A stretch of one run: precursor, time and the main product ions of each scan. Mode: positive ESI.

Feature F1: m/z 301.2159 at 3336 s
283.1240 <999> 57.0701 <651> 173.1111 <483> 284.9990 <483> 108.9710 <479> 255.0200 <448> 133.0420 <440> 54.9390 <345> 210.8990 <340> 81.1110 <316>

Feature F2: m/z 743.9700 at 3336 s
620.9110 <999> 538.8911 <811> 511.8491 <658> 412.7411 <539> 496.9170 <506> 454.7621 <506> 427.7340 <331> 525.8220 <301> 469.6500 <241> 578.9890 <229>

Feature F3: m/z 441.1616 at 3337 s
99.0500 <999> 370.7031 <389> 352.1170 <337> 357.0870 <191> 381.2750 <92> 399.0781 <84> 398.6710 <84> 423.1781 <50> 158.9741 <49> 398.0991 <45>

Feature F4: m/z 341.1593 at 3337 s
72.9761 <999> 91.0250 <822> 99.0670 <808> 325.1320 <398> 57.0191 <210> 54.9711 <165> 71.0661 <117> 84.9550 <93> 97.1140 <89> 109.0330 <63>

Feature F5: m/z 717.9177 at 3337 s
184.0081 <999> 513.7500 <721> 658.8070 <699> 510.7410 <416> 619.7880 <400> 524.7300 <400> 387.9391 <399> 608.8661 <394> 511.9180 <381> 384.8650 <375>

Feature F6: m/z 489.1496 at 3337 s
411.0810 <999> 105.0501 <728> 123.0321 <440> 419.0110 <410> 400.9130 <198> 72.9720 <152> 471.2110 <149> 360.8481 <148> 166.9040 <145> 284.3060 <120>

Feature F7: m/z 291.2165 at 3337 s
121.0011 <999> 196.9670 <314> 105.0620 <210> 123.0510 <169> 249.0370 <112> 149.0991 <97> 212.9620 <94> 80.9640 <93> 231.1380 <81> 273.1100 <80>

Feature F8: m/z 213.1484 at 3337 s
56.8981 <999> 68.9930 <988> 157.0630 <536> 97.0680 <508> 54.9730 <445> 99.1031 <395> 171.0170 <361> 83.0610 <341> 139.0251 <296> 67.0311 <273>

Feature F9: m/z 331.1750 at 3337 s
98.9800 <999> 56.8980 <327> 331.1780 <308> 95.0740 <195> 313.2200 <168> 71.0391 <148> 84.9230 <136> 83.0640 <129> 97.0600 <123> 271.2120 <116>

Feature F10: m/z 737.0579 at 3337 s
553.0300 <999> 468.7771 <579> 658.8470 <521> 510.8330 <514> 384.8941 <292> 483.9130 <284> 584.8680 <221> 619.7321 <174> 538.0140 <172> 620.0350 <165>

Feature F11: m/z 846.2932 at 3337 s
299.0681 <999> 221.1070 <726> 224.9111 <654> 239.1990 <630> 286.2480 <290> 225.2430 <275> 583.5621 <273> 167.0730 <250> 294.9600 <240> 369.1450 <222>

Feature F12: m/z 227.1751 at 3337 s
55.0760 <999> 83.1151 <438> 72.9141 <186> 100.1330 <83> 56.9890 <41> 209.1340 <40> 95.0631 <31>

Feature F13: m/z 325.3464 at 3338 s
56.9660 <999> 85.0080 <592> 71.0551 <497> 69.0730 <483> 111.0681 <392> 121.1510 <342> 265.2551 <340> 97.0510 <312> 54.9100 <307> 157.0481 <291>

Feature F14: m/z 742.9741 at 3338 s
537.9470 <999> 619.8951 <926> 510.9770 <781> 495.8750 <664> 411.8650 <427> 453.7930 <365> 468.7560 <285> 426.6911 <281> 524.9001 <235> 383.8390 <186>

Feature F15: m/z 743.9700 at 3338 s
540.9050 <999> 622.9150 <864> 513.8500 <620> 498.9710 <379> 471.8110 <351> 414.7900 <348> 456.7420 <262> 429.7401 <248> 183.9801 <201> 286.2931 <193>

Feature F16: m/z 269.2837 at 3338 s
98.9550 <999> 54.9421 <303> 56.9670 <47> 81.0880 <45> 83.0881 <33>

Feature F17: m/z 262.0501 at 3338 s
177.9760 <999> 98.9401 <394> 159.9531 <229> 56.9750 <162> 217.9081 <130> 220.1190 <128> 215.9740 <116> 159.1951 <104> 173.9830 <104> 234.1061 <89>

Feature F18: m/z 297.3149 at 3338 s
226.9940 <999> 225.0510 <375> 57.0300 <331> 54.9230 <278> 91.0270 <262> 73.0240 <255> 81.0410 <180> 226.2060 <151> 93.0881 <141> 97.1140 <141>

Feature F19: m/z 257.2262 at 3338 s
57.0350 <999> 183.0910 <592> 70.9610 <512> 80.9760 <405> 159.1191 <399> 84.9681 <385> 229.1231 <356> 215.1300 <320> 211.1180 <318> 109.0140 <296>

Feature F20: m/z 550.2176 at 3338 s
384.7970 <999> 426.8200 <631> 468.8151 <416> 356.6980 <350> 511.0840 <88> 510.7440 <73> 240.0440 <67> 241.0960 <44> 222.9950 <42> 239.1750 <40>

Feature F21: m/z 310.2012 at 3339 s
310.2030 <999> 101.1001 <922> 58.9411 <544> 57.0030 <503> 97.1070 <415> 83.0970 <332> 111.0650 <232> 265.1430 <218> 149.1420 <206> 59.9630 <201>

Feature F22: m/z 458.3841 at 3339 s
127.0570 <999> 308.2040 <792> 88.1151 <639> 358.7140 <557> 356.7951 <345> 180.9060 <319> 73.9521 <291> 358.0170 <269> 199.1490 <266> 302.0260 <241>

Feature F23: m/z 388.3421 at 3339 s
129.0650 <999> 111.0021 <516> 147.0500 <356> 71.0730 <240> 101.0530 <222> 57.0100 <138> 241.9120 <94> 228.0760 <92> 72.9620 <92> 227.0020 <88>

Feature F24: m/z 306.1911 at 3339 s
99.0930 <999> 113.0170 <167> 72.9771 <118> 246.1760 <107> 220.0690 <60> 259.9920 <59> 56.9780 <52> 243.1810 <47> 264.1150 <42> 165.0070 <42>

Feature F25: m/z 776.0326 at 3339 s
510.9490 <999> 716.0200 <639> 578.9260 <610> 426.7250 <597> 384.8300 <574> 468.8540 <494> 543.0060 <435> 514.9390 <420> 606.0380 <372> 591.8600 <289>

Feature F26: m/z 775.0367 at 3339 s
315.2461 <999> 577.9770 <949> 425.8410 <910> 510.0740 <892> 467.7961 <804> 509.7130 <785> 714.9760 <742> 513.9000 <729> 314.3240 <717> 541.8200 <557>

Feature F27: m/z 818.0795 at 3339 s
553.0410 <999> 510.9070 <449> 356.7851 <436> 468.9630 <435> 525.9420 <410> 526.9360 <395> 426.7200 <348> 384.7070 <322> 184.0490 <287> 621.7441 <203>

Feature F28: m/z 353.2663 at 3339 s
99.0740 <999> 56.9470 <599> 69.0391 <554> 97.0911 <535> 121.0871 <431> 100.0171 <406> 149.0700 <302> 123.1040 <275> 83.0140 <273> 283.2231 <229>

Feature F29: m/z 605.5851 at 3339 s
346.3920 <999> 570.5690 <989> 83.0770 <316> 95.0951 <239> 70.9740 <214> 97.0710 <191> 81.0730 <172> 109.0780 <166> 415.8900 <137> 499.9260 <135>

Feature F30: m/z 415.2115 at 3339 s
119.0070 <999> 120.0510 <597> 346.0511 <108> 128.9861 <107> 72.9681 <104> 345.6880 <89> 74.1010 <86> 374.0191 <67> 344.7730 <61> 110.9640 <55>

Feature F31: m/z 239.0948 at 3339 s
222.1290 <999> 73.0070 <291> 96.8810 <237> 142.0231 <229> 184.0080 <219> 198.1230 <193> 91.0490 <188> 91.9800 <187> 137.9920 <175> 69.0571 <175>

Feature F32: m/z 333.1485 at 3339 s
197.0891 <999> 291.2300 <442> 96.9981 <381> 133.0670 <348> 148.9821 <301> 314.9850 <261> 119.0860 <214> 121.1191 <196> 70.9790 <187> 163.0080 <186>

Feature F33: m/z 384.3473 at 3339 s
356.7470 <999> 59.0090 <115> 338.3751 <62> 95.0601 <47> 69.0450 <41> 56.9930 <39> 327.9820 <32>

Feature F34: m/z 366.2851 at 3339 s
101.0240 <999> 87.9480 <775> 58.9220 <599> 81.0030 <550> 349.2720 <368> 95.1091 <361> 97.0800 <326> 348.0751 <306> 198.1481 <291> 157.0221 <287>

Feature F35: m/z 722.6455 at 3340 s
74.0131 <999> 722.6470 <438> 183.9320 <260> 598.5960 <253> 495.3000 <155> 184.8531 <107> 257.1420 <104> 687.5730 <99> 574.1310 <96> 576.3580 <84>

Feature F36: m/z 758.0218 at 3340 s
184.0331 <999> 299.0560 <291> 415.0780 <146> 510.9730 <134> 384.7340 <131> 552.7120 <124> 525.9301 <117> 426.8840 <114> 553.0490 <93> 356.9610 <86>

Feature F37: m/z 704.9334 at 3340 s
184.0800 <999> 496.6920 <200> 538.8350 <181> 621.0070 <129> 511.7140 <119> 185.0191 <93> 426.8181 <75> 510.8740 <74> 469.8020 <74> 526.0920 <73>

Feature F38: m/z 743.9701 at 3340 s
183.9371 <999> 542.0290 <803> 623.9230 <470> 499.7360 <404> 287.2230 <263> 514.8530 <222> 508.9300 <184> 473.5331 <162> 507.7430 <150> 595.8611 <144>

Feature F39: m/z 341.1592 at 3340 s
91.0191 <999> 72.9530 <967> 56.9950 <530> 99.0290 <470> 100.0700 <455> 92.1020 <410> 73.9560 <314> 325.7430 <206> 69.0670 <196> 326.1380 <175>

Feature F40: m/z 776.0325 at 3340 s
607.9550 <999> 544.9340 <946> 512.9200 <923> 470.8170 <843> 580.8370 <748> 516.7540 <686> 717.7810 <549> 443.9380 <535> 429.0000 <500> 513.3970 <425>

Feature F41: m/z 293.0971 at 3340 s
123.0031 <999> 101.1200 <655> 148.9830 <104> 197.0280 <93> 58.8920 <77> 83.0540 <59> 233.0830 <55> 192.9980 <52> 56.9590 <50> 121.0480 <47>

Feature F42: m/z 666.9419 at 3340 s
369.3690 <999> 458.6620 <200> 624.8640 <199> 515.7640 <194> 542.8591 <185> 500.8980 <156> 147.0181 <115> 473.7510 <103> 161.0190 <95> 135.1611 <62>

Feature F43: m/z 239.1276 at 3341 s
221.0350 <999> 90.9800 <597> 56.9020 <300> 72.9760 <264> 105.1151 <221> 89.0610 <198> 95.0570 <152> 109.0941 <119> 137.1110 <110> 132.9741 <106>

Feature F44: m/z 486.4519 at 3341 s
59.9701 <999> 402.9550 <211> 468.1951 <153> 88.0800 <144> 374.7400 <109> 85.0510 <96> 101.8951 <89> 94.9730 <86> 247.0050 <82> 58.9400 <81>

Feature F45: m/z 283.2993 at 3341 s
142.0211 <999> 88.0650 <377> 54.9141 <123> 57.0010 <38>

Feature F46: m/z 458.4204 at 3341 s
127.1450 <999> 308.3181 <953> 203.0561 <773> 88.0931 <533> 185.1110 <488> 358.6910 <440> 181.0630 <365> 102.0761 <323> 356.8530 <295> 199.2000 <277>

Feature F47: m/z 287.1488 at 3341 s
99.0590 <999> 68.9960 <721> 111.1450 <677> 56.9800 <426> 80.9830 <386> 109.0670 <359> 149.0860 <325> 161.0790 <286> 123.0201 <278> 227.0560 <238>

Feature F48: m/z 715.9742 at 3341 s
510.9070 <999> 384.8160 <934> 426.8350 <895> 468.8221 <701> 578.9800 <622> 606.0550 <585> 514.8110 <450> 542.9031 <425> 441.7980 <393> 483.7501 <374>

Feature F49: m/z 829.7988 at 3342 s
570.4970 <999> 523.5020 <430> 184.1450 <349> 570.9001 <338> 646.5810 <142> 95.0510 <88> 123.0730 <50> 624.5520 <49> 109.0480 <42> 770.3920 <39>

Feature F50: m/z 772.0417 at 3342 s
225.0950 <999> 712.0260 <986> 239.2360 <934> 238.8550 <855> 506.9270 <755> 221.0510 <710> 148.9890 <685> 298.9870 <636> 464.8430 <565> 295.2770 <546>

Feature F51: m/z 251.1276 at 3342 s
58.9401 <999> 148.9700 <248> 98.9850 <226> 57.0240 <150> 153.0220 <127> 233.0690 <123> 95.0000 <105> 120.0170 <97> 195.1340 <59> 121.0790 <54>

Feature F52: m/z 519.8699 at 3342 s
478.0340 <999> 477.5850 <705> 300.0020 <673> 495.7190 <582> 496.0340 <564> 298.9030 <457> 148.9940 <274> 238.9901 <257> 492.3310 <202> 298.2730 <201>

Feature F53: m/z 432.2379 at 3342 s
119.1200 <999> 135.0800 <459> 362.0640 <100> 91.1130 <65> 99.0000 <64> 291.2460 <49> 111.1480 <44> 280.8061 <42> 128.9941 <40> 89.0570 <38>

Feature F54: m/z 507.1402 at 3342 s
381.7110 <999> 122.9990 <519> 423.6640 <487> 353.7440 <460> 353.3181 <156> 479.6850 <155> 367.8610 <151> 465.8531 <144> 123.9931 <103> 395.8121 <90>

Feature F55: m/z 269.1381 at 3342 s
99.0200 <999> 100.0480 <739> 57.0450 <389> 158.1761 <280> 54.9001 <241> 228.0800 <213> 71.0010 <195> 85.0820 <121> 154.0300 <110> 81.1061 <101>

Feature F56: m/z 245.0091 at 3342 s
54.8950 <999> 98.9870 <876> 118.9640 <803> 162.9640 <676> 160.9730 <580> 144.9970 <558> 95.1120 <419> 121.1250 <360> 55.8950 <355> 227.1870 <353>

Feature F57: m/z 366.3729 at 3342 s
56.9920 <999> 331.2630 <381> 88.0311 <358> 68.9520 <322> 135.0690 <315> 349.2561 <296> 357.0190 <294> 356.6660 <290> 306.1960 <265> 142.1721 <240>

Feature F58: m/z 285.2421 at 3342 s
56.9840 <999> 268.9950 <941> 99.0950 <889> 143.0690 <645> 144.1340 <613> 142.0151 <590> 71.0630 <539> 54.9201 <480> 88.0250 <477> 95.1110 <347>

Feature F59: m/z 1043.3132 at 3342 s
509.9500 <999> 551.9960 <894> 467.7950 <527> 425.7370 <425> 524.9210 <389> 523.9760 <318> 383.8411 <307> 509.4890 <247> 382.7371 <237> 823.9430 <234>

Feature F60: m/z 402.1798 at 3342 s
225.9570 <999> 225.0130 <986> 296.0691 <967> 99.0620 <885> 240.0851 <749> 239.1590 <513> 222.0920 <503> 299.9690 <473> 221.0750 <409> 99.9930 <362>

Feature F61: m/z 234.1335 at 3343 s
234.1301 <999> 217.0840 <979> 173.0461 <974> 154.9850 <775> 111.0120 <645> 55.0630 <221> 83.0371 <193> 56.9800 <179> 128.9450 <154> 177.9300 <132>

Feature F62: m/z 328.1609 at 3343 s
238.9980 <999> 221.1420 <728> 225.0670 <326> 98.9660 <138> 57.0010 <84> 73.0130 <75> 91.0010 <74> 234.0570 <72> 238.2860 <47> 226.8160 <38>

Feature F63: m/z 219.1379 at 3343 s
100.0731 <999> 155.9820 <478> 173.9771 <276> 111.0080 <239> 112.0480 <226> 101.0120 <160> 155.0690 <156> 54.9770 <129> 83.0490 <103> 128.9830 <101>

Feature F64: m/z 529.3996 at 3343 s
184.1190 <999> 104.1270 <721> 102.1290 <426> 511.3280 <164> 103.1340 <108> 86.1080 <62> 411.0470 <39> 89.0240 <37>

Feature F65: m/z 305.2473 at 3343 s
111.0841 <999> 68.9940 <461> 113.0721 <124> 99.0450 <119> 54.9080 <75> 286.0830 <72> 214.9971 <72> 136.1001 <66> 71.0790 <62> 57.0240 <61>

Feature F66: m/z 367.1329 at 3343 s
101.0120 <999> 197.0480 <348> 198.0500 <295> 58.9651 <155> 80.9740 <108> 312.0381 <84> 82.8721 <75> 350.2570 <70> 102.0490 <60> 308.3570 <48>

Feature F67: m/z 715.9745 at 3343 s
512.9390 <999> 470.8330 <811> 428.7650 <781> 523.8610 <515> 386.6900 <497> 516.7710 <455> 485.6880 <436> 580.8190 <401> 565.9581 <336> 544.9731 <287>

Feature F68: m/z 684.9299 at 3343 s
355.9900 <999> 430.0490 <860> 360.1500 <793> 358.8130 <687> 354.9930 <517> 359.1910 <475> 428.9670 <291> 239.0030 <276> 553.0150 <248> 73.0431 <244>

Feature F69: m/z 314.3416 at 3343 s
91.0721 <999> 225.0940 <705> 92.0881 <558> 149.0361 <451> 80.9920 <333> 150.0910 <279> 99.0830 <84> 56.9941 <64> 225.9680 <60> 111.0320 <42>

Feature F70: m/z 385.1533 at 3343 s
129.0360 <999> 147.0080 <484> 111.0820 <418> 355.0810 <240> 101.0471 <193> 226.9770 <158> 227.9600 <152> 72.9230 <152> 90.9490 <122> 284.8271 <118>

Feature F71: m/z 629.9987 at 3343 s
355.7430 <999> 439.7940 <514> 370.8381 <442> 481.8961 <363> 454.8121 <280> 464.0331 <247> 524.0310 <217> 496.0561 <204> 354.9910 <202> 397.9690 <190>

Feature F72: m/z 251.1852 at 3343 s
58.9530 <999> 235.1370 <917> 234.0580 <812> 196.1330 <607> 56.9801 <394> 149.9550 <306> 59.8961 <275> 206.1210 <233> 210.0230 <182> 149.0600 <180>

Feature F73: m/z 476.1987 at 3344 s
142.1020 <999> 301.9430 <717> 372.2340 <689> 240.0140 <599> 224.9821 <597> 227.0581 <595> 300.1050 <497> 167.0360 <487> 88.0230 <479> 298.0420 <460>

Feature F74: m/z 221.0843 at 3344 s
148.9771 <999> 73.0210 <252> 91.0370 <236> 93.0270 <169> 75.0150 <108> 177.0850 <100> 208.9850 <97> 57.0260 <59> 109.0850 <54> 121.0421 <49>

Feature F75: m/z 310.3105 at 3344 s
101.1000 <999> 56.9081 <637> 97.0400 <520> 58.8940 <471> 123.0150 <387> 83.0780 <335> 265.1600 <274> 69.0080 <228> 293.1340 <219> 81.0640 <211>

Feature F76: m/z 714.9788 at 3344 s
509.9390 <999> 425.8840 <748> 605.0300 <434> 383.6530 <430> 467.7910 <402> 513.8810 <391> 577.8320 <300> 355.8110 <264> 399.6731 <253> 563.9030 <210>

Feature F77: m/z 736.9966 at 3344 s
553.0300 <999> 584.8920 <776> 658.9600 <764> 525.8890 <705> 468.9260 <701> 426.9231 <606> 510.8411 <542> 619.8990 <433> 399.9370 <309> 483.9840 <288>

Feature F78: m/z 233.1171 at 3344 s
233.1201 <999> 56.9910 <338> 177.0030 <172> 215.1291 <154> 191.0780 <150> 177.9450 <138> 105.0521 <116> 107.0660 <114> 121.1040 <112> 135.0680 <103>

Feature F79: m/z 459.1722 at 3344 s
225.0070 <999> 226.0730 <991> 240.0000 <785> 239.0591 <775> 149.0200 <674> 298.9800 <662> 166.9600 <641> 383.2680 <639> 300.0950 <463> 221.1160 <447>

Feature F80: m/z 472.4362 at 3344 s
356.7550 <999> 102.0511 <367> 402.9680 <323> 231.2571 <313> 88.0740 <303> 73.9810 <235> 374.8780 <144> 356.2460 <117> 180.8901 <112> 384.8920 <111>

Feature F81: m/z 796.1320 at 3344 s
184.0891 <999> 553.1490 <206> 123.1441 <178> 562.8851 <137> 86.0791 <107> 357.2050 <106> 585.0910 <104> 613.7120 <97> 423.0760 <92> 468.9280 <89>

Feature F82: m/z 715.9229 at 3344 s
510.8930 <999> 426.8311 <949> 468.8460 <832> 384.8000 <815> 578.9241 <579> 514.7761 <475> 542.9970 <399> 605.9830 <395> 483.7740 <344> 441.7380 <289>

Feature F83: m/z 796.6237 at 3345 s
184.0161 <999> 523.5010 <123> 86.0611 <88> 737.5590 <69> 551.8210 <55> 537.4120 <42> 95.1061 <34> 551.4020 <34> 184.9901 <31>

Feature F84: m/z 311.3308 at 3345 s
239.0170 <999> 221.0480 <763> 224.9720 <413> 73.0590 <210> 91.0260 <161> 56.9851 <92> 227.0870 <69> 83.0600 <52> 85.1160 <49> 68.9710 <48>

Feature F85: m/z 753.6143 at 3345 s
184.0320 <999> 185.0721 <299> 186.0400 <135> 86.0520 <42>

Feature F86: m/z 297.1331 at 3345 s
226.9810 <999> 73.0131 <335> 224.9810 <331> 225.9490 <281> 57.0430 <259> 91.0690 <195> 229.0770 <192> 80.9870 <146> 68.9161 <146> 283.0840 <140>

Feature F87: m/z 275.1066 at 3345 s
105.0770 <999> 197.0400 <504> 257.3150 <172> 121.0390 <111> 56.9481 <107> 159.0130 <106> 149.0110 <106> 94.9950 <99> 135.1270 <96> 233.1900 <89>

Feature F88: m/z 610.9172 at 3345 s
356.1260 <999> 355.1211 <643> 426.8810 <201> 468.7121 <188> 221.0700 <168> 299.1530 <145> 542.9030 <136> 511.0280 <133> 483.8720 <131> 72.9680 <131>

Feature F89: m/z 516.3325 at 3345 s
119.1580 <999> 355.1000 <585> 327.2650 <495> 87.9871 <431> 127.0850 <385> 135.0190 <373> 355.4061 <330> 90.8960 <256> 366.9980 <194> 121.0930 <193>

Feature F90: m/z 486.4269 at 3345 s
59.9770 <999> 358.8340 <227> 88.0670 <225> 102.0620 <202> 402.9691 <138> 374.8210 <113> 70.9781 <97> 385.1701 <67> 307.1140 <65> 74.0420 <63>

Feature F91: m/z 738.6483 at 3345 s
184.0870 <999> 185.0390 <173> 661.7501 <65> 507.8010 <60> 534.6680 <57> 616.7820 <53> 450.9290 <52> 492.8890 <50> 513.6660 <46> 542.4561 <43>

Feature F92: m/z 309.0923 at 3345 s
58.9440 <999> 123.0950 <536> 291.1750 <78> 249.2090 <73> 212.9610 <62> 116.9821 <58> 96.9710 <40> 211.0201 <33> 69.0100 <30>

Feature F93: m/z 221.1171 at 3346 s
91.0051 <999> 92.0780 <702> 72.9820 <412> 74.0041 <254> 95.0180 <75> 180.0600 <68> 96.0330 <64> 56.9610 <63> 105.0051 <60> 137.9520 <59>

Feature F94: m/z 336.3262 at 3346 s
319.3130 <999> 95.0260 <768> 89.0021 <620> 83.0911 <617> 97.0230 <574> 109.0520 <565> 148.9741 <554> 56.9521 <494> 133.0580 <455> 81.0170 <385>

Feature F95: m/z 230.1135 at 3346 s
100.0230 <999> 101.1300 <522> 184.0180 <401> 114.0390 <372> 169.9581 <364> 56.9590 <354> 202.1550 <311> 113.0091 <291> 212.1021 <284> 115.0331 <272>

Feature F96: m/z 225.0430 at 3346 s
54.9271 <999> 83.0510 <559> 73.0061 <220> 100.1280 <69> 69.0200 <37> 209.0551 <37> 107.0550 <33> 121.0210 <32>

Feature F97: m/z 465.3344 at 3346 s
465.3361 <999> 432.0440 <684> 362.1771 <638> 361.7790 <589> 360.9880 <476> 447.2211 <293> 73.0870 <196> 226.0851 <188> 359.9150 <185> 169.1081 <179>

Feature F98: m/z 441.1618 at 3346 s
371.7860 <999> 98.9970 <389> 399.8330 <303> 100.0320 <171> 357.9550 <162> 399.2640 <149> 59.0491 <134> 353.0630 <123> 356.1100 <88> 355.7860 <77>

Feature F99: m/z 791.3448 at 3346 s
184.0200 <999> 315.3520 <222> 314.2391 <107> 547.5621 <82> 667.6040 <78> 775.3810 <74> 102.0120 <53> 315.8310 <50> 587.3641 <47> 521.3890 <43>

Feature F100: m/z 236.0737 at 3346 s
218.9581 <999> 140.9850 <549> 56.9421 <505> 180.1030 <496> 95.0160 <386> 57.9380 <206> 102.0950 <174> 179.0850 <165> 104.0160 <145> 77.0461 <116>

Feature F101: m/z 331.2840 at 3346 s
99.0130 <999> 57.0020 <270> 71.0671 <203> 229.0080 <184> 271.0100 <154> 313.1480 <151> 85.0000 <137> 108.0270 <114> 108.9550 <113> 97.0970 <109>

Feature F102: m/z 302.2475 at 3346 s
99.0270 <999> 213.1510 <125> 57.0310 <112> 54.9150 <88> 140.9630 <80> 284.0720 <66> 107.0780 <57> 81.0730 <53> 163.0420 <53> 105.0921 <52>

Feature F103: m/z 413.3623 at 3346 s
357.8420 <999> 102.1011 <578> 385.7991 <374> 111.0090 <322> 355.7670 <290> 129.0070 <272> 71.0491 <249> 56.9570 <236> 101.0980 <219> 249.1520 <169>

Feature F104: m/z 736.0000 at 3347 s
657.8350 <999> 509.8990 <925> 467.9580 <813> 525.0720 <797> 551.9451 <796> 74.0260 <601> 355.7731 <520> 510.9640 <464> 513.0130 <460> 618.8990 <454>

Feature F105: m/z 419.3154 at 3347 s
171.1100 <999> 71.0310 <605> 172.0190 <525> 148.9230 <435> 56.9801 <419> 150.9780 <320> 149.9231 <292> 85.0270 <212> 97.0941 <144> 71.9880 <141>

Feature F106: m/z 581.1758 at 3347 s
423.7660 <999> 381.8930 <806> 465.9390 <800> 381.4361 <447> 412.0370 <440> 197.0000 <392> 507.8880 <326> 549.9200 <237> 411.2220 <201> 353.9710 <136>

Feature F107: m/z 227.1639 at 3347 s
54.9600 <999> 83.0751 <544> 72.9940 <213> 100.0991 <91> 68.9820 <53> 121.0870 <50> 95.0830 <48> 97.1100 <47> 56.9881 <40> 70.9470 <33>

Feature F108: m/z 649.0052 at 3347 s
549.1000 <999> 440.8931 <866> 380.7670 <713> 371.7170 <645> 422.7890 <559> 521.9840 <486> 506.7610 <480> 465.0160 <477> 581.0040 <445> 567.1050 <399>

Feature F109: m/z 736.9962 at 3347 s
659.9300 <999> 469.8930 <873> 554.0500 <773> 511.9521 <596> 538.9600 <553> 427.7531 <321> 621.0710 <308> 184.1660 <304> 586.0910 <256> 425.7910 <239>

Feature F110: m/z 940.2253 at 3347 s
538.9380 <999> 620.8500 <598> 511.7560 <506> 469.8020 <417> 384.6630 <322> 412.9841 <240> 427.8760 <222> 400.4330 <220> 824.6650 <205> 399.9030 <203>

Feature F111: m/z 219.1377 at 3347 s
95.0431 <999> 96.0500 <910> 141.9971 <410> 177.9740 <368> 140.9850 <289> 77.0330 <205> 205.1231 <166> 78.0781 <146> 106.0450 <145> 105.0060 <125>

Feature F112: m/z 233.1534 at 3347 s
57.0051 <999> 178.0091 <478> 177.0820 <445> 187.2051 <328> 135.0850 <319> 58.9670 <297> 190.9520 <280> 215.0820 <258> 145.0600 <253> 109.0430 <243>

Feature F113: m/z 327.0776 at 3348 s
239.0150 <999> 221.0461 <832> 225.0600 <417> 98.9440 <292> 90.9161 <81> 153.9950 <70> 233.9580 <64> 72.9860 <63> 310.0681 <54> 57.0210 <52>

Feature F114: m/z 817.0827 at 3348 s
551.9010 <999> 184.0111 <862> 355.7661 <503> 526.0440 <397> 425.9561 <375> 509.9220 <364> 621.0230 <287> 756.9680 <286> 384.0341 <264> 467.8850 <239>

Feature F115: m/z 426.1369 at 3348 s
355.7870 <999> 229.0031 <400> 383.7321 <368> 270.9940 <277> 349.1380 <155> 369.7230 <101> 288.8961 <51> 355.0101 <42> 101.1190 <42> 98.9980 <38>

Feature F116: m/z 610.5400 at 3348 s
355.0461 <999> 299.1031 <280> 239.1240 <250> 284.8581 <217> 73.0740 <216> 221.1041 <188> 418.9460 <187> 313.0331 <143> 345.0120 <102> 414.8600 <100>

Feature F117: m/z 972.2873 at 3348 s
384.7470 <999> 756.2550 <610> 511.0530 <563> 552.7960 <547> 426.8811 <502> 400.7930 <421> 738.1561 <420> 520.8160 <366> 444.4980 <356> 543.5800 <326>

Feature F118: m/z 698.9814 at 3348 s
239.0401 <999> 221.0801 <917> 225.0410 <853> 240.0100 <657> 225.9711 <550> 294.9970 <502> 299.0980 <426> 634.9830 <371> 148.9760 <348> 370.0790 <340>

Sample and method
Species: Homo sapiens
Mass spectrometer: Orbitrap Eclipse
Preparation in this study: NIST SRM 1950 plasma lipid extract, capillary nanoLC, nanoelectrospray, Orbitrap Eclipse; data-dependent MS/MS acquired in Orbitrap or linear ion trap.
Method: MS/MS in quadrupole linear ion trap
Material: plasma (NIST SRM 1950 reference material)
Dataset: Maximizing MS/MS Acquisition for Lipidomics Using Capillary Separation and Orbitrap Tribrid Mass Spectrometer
